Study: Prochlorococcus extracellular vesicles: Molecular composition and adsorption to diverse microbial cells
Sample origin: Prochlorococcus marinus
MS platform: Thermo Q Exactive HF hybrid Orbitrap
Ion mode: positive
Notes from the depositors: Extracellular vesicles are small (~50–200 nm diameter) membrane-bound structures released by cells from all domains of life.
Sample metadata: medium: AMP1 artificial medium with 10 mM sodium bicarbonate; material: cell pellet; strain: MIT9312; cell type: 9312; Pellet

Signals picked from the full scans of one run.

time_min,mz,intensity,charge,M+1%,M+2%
16.69,165.113,1.9e5,-,-,-
16.69,132.077,1.9e5,-,-,-
16.69,127.050,1.9e5,-,-,-
16.69,159.113,1.9e5,-,-,-
16.69,155.081,1.8e5,-,-,-
16.69,139.087,1.8e5,-,-,-
16.69,171.088,1.8e5,-,-,-
16.69,105.066,1.8e5,-,-,-
16.69,182.092,1.7e5,-,-,-
16.69,88.087,1.6e5,-,-,-
16.69,193.109,1.6e5,-,-,-
16.69,106.087,1.5e5,-,-,-
16.69,169.097,1.5e5,-,-,-
16.69,183.088,1.4e5,-,-,-
16.69,84.045,1.3e5,-,-,-
16.69,91.051,1.2e5,-,-,-
16.69,155.118,1.1e5,-,-,-
16.69,169.072,1.1e5,-,-,-
16.69,172.072,1.0e5,-,-,-
16.69,143.120,1.0e5,-,-,-
16.69,180.113,9.9e4,-,-,-
16.69,178.098,9.7e4,-,-,-
16.69,153.102,9.6e4,-,-,-
16.69,194.104,9.5e4,-,-,-
16.69,207.124,9.4e4,-,-,-
16.69,195.088,7.4e4,-,-,-
16.69,178.109,6.8e4,-,-,-
16.69,86.080,5.7e4,-,-,-
16.76,239.985,3.2e5,-,-,-
16.76,365.947,7.5e4,-,-,-
16.79,111.079,5.7e4,-,-,-
16.81,636.130,8.2e4,-,-,-
16.94,615.157,9.9e4,-,-,-
16.94,354.978,6.4e4,-,-,-
16.95,87.092,3.4e5,-,-,-
16.95,297.057,7.5e4,-,-,-
16.95,302.925,5.7e4,-,-,-
16.97,352.980,1.3e5,-,-,-
16.97,104.090,7.4e4,-,-,-
16.98,279.001,8.7e4,-,-,-
